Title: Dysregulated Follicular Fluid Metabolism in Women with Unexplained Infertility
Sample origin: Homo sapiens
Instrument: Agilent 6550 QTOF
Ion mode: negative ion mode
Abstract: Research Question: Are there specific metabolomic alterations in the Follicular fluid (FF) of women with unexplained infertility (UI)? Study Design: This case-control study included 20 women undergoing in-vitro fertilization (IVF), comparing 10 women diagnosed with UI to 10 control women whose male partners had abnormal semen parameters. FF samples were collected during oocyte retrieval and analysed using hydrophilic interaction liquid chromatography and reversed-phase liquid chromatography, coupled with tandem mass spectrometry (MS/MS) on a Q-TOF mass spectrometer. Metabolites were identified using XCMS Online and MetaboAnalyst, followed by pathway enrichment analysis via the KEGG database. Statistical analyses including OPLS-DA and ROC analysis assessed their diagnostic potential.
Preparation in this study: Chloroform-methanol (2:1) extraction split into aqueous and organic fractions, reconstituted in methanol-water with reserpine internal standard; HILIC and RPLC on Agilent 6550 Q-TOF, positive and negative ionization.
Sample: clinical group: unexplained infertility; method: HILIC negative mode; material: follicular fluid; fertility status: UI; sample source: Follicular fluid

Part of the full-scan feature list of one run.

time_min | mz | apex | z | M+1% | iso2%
7.27 | 669.448 | 4.8e2 | - | - | -
7.34 | 137.031 | 1.5e3 | - | - | -
7.34 | 618.066 | 7.9e2 | - | - | -
7.34 | 177.908 | 6.4e2 | - | - | -
7.34 | 213.002 | 4.2e2 | - | - | -
7.37 | 473.061 | 6.6e2 | - | - | -
7.37 | 515.058 | 6.6e2 | - | - | -
7.37 | 471.160 | 6.4e2 | - | - | -
7.37 | 441.245 | 5.9e2 | - | - | -
7.37 | 502.201 | 5.6e2 | - | - | -
7.37 | 437.063 | 4.7e2 | - | - | -
7.37 | 945.006 | 4.1e2 | - | - | -
7.39 | 266.146 | 1.6e3 | - | - | -
7.39 | 353.194 | 1.3e3 | - | - | -
7.39 | 294.176 | 1.0e3 | - | - | -
7.39 | 726.087 | 1.0e3 | - | - | -
7.39 | 287.067 | 7.7e2 | - | - | -
7.39 | 164.031 | 6.7e2 | - | - | -
7.39 | 196.807 | 5.8e2 | - | - | -
7.39 | 429.070 | 5.7e2 | - | - | -
7.39 | 666.050 | 5.7e2 | - | - | -
7.39 | 923.033 | 5.6e2 | - | - | -
7.39 | 963.021 | 5.2e2 | - | - | -
7.39 | 425.119 | 4.1e2 | - | - | -
7.44 | 419.074 | 9.9e2 | - | - | -
7.44 | 601.519 | 8.9e2 | - | - | -
7.44 | 256.056 | 8.2e2 | - | - | -
7.44 | 389.073 | 6.4e2 | - | - | -
7.44 | 321.067 | 6.0e2 | - | - | -
7.44 | 299.022 | 5.3e2 | - | - | -
7.44 | 903.033 | 5.1e2 | - | - | -
7.44 | 887.027 | 5.0e2 | - | - | -
7.44 | 835.027 | 5.0e2 | - | - | -
7.44 | 879.021 | 4.8e2 | - | - | -
7.44 | 268.058 | 4.5e2 | - | - | -
7.44 | 901.010 | 4.4e2 | - | - | -
7.44 | 997.031 | 4.3e2 | - | - | -
7.49 | 365.240 | 1.4e3 | - | - | -
7.49 | 273.035 | 9.3e2 | - | - | -
7.49 | 225.000 | 6.0e2 | - | - | -
